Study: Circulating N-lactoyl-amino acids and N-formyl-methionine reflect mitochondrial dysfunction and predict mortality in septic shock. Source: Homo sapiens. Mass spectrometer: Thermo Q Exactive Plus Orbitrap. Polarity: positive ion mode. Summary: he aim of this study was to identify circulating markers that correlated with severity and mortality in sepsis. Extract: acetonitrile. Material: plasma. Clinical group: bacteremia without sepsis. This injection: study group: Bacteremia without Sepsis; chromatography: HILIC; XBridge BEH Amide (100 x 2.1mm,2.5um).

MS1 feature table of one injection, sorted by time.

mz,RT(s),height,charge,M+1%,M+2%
788.671,110,4.3e4,-,-,-
870.754,110,4.2e4,-,-,-
719.570,110,4.2e4,-,-,-
172.133,110,3.7e4,-,-,-
372.311,111,4.4e5,1,24,-
86.060,111,3.7e5,-,-,-
392.278,111,1.7e5,-,-,-
300.142,111,8.9e4,-,-,-
429.072,111,8.3e4,-,-,-
85.028,111,7.4e4,-,-,-
849.772,111,6.1e4,-,-,-
377.064,111,4.7e4,-,-,-
136.062,111,4.2e4,-,-,-
116.082,111,3.8e4,-,-,-
358.295,113,2.1e5,1,22,-
225.999,113,1.2e5,-,-,-
245.070,113,8.9e4,-,-,-
172.083,113,8.0e4,-,-,-
155.107,113,6.5e4,-,-,-
138.091,113,4.5e4,-,-,-
526.330,113,3.9e4,-,-,-
572.371,114,1.7e5,-,-,-
176.090,114,1.5e5,-,-,-
447.310,114,8.1e4,-,-,-
903.819,114,4.0e4,-,-,-
913.795,114,3.4e4,-,-,-
481.348,115,9.7e4,-,-,-
478.326,115,5.8e4,-,-,-
157.975,115,3.9e4,-,-,-
146.980,115,3.9e4,-,-,-
847.758,115,3.7e4,-,-,-
122.081,116,2.2e5,-,-,-
158.060,116,1.5e5,-,-,-
178.089,116,1.4e5,-,-,-
872.769,116,1.2e5,1,57,-
562.327,116,1.0e5,1,30,-
848.769,116,9.4e4,-,-,-
144.982,116,8.2e4,-,-,-
901.803,116,5.4e4,-,-,-
189.066,116,4.0e4,-,-,-
187.126,116,3.6e4,-,-,-
195.123,118,4.6e5,-,-,-
581.239,118,2.9e5,-,-,-
300.201,118,2.3e5,-,-,-
161.018,118,1.4e5,-,-,-
256.175,118,1.2e5,-,-,-
173.071,118,1.1e5,-,-,-
590.321,118,8.7e4,1,34,-
132.044,118,8.6e4,-,-,-
902.814,118,7.7e4,-,-,-
898.784,118,7.0e4,-,-,-
296.135,118,5.1e4,-,-,-
207.059,118,5.1e4,-,-,-
532.338,118,4.7e4,-,-,-
133.086,118,3.8e4,-,-,-
89.071,118,3.6e4,-,-,-
566.321,119,6.8e5,-,-,-
388.254,119,3.4e5,1,22,-
239.149,119,3.3e5,-,-,-
344.228,119,2.6e5,-,-,-
476.306,119,2.2e5,1,27,-
560.311,119,2.2e5,1,34,-
874.784,119,2.2e5,1,64,-
283.175,119,1.1e5,-,-,-
227.175,119,7.4e4,-,-,-
915.810,119,5.4e4,-,-,-
726.560,119,5.4e4,-,-,-
142.086,119,4.2e4,-,-,-
801.680,119,3.7e4,-,-,-
110.071,119,3.6e4,-,-,-
327.201,119,3.4e4,-,-,-
87.055,119,3.2e4,-,-,-
904.826,119,3.2e4,-,-,-
432.280,120,2.6e5,1,24,-
582.295,120,1.7e5,1,37,-
168.123,120,7.4e4,-,-,-
148.039,120,6.9e4,-,-,-
329.005,120,6.8e4,-,-,-
171.113,120,6.2e4,-,-,-
592.337,120,5.1e4,-,-,-
850.782,120,4.6e4,-,-,-
89.060,120,4.3e4,-,-,-
878.697,120,3.2e4,-,-,-
143.118,121,2.1e5,-,-,-
186.126,121,1.4e5,-,-,-
185.122,121,1.1e5,-,-,-
230.186,121,8.8e4,-,-,-
357.283,121,6.5e4,-,-,-
143.081,121,6.2e4,-,-,-
196.126,121,4.7e4,-,-,-
118.086,122,9.5e5,-,-,-
582.424,122,1.4e5,-,-,-
256.263,122,8.0e4,-,-,-
165.066,122,7.5e4,-,-,-
173.078,122,3.5e4,-,-,-
243.181,124,5.6e5,1,13,-
207.110,124,4.1e5,1,12,-
125.107,124,3.2e5,1,16,-
151.096,124,2.4e5,-,-,-
223.084,124,9.8e4,-,-,-
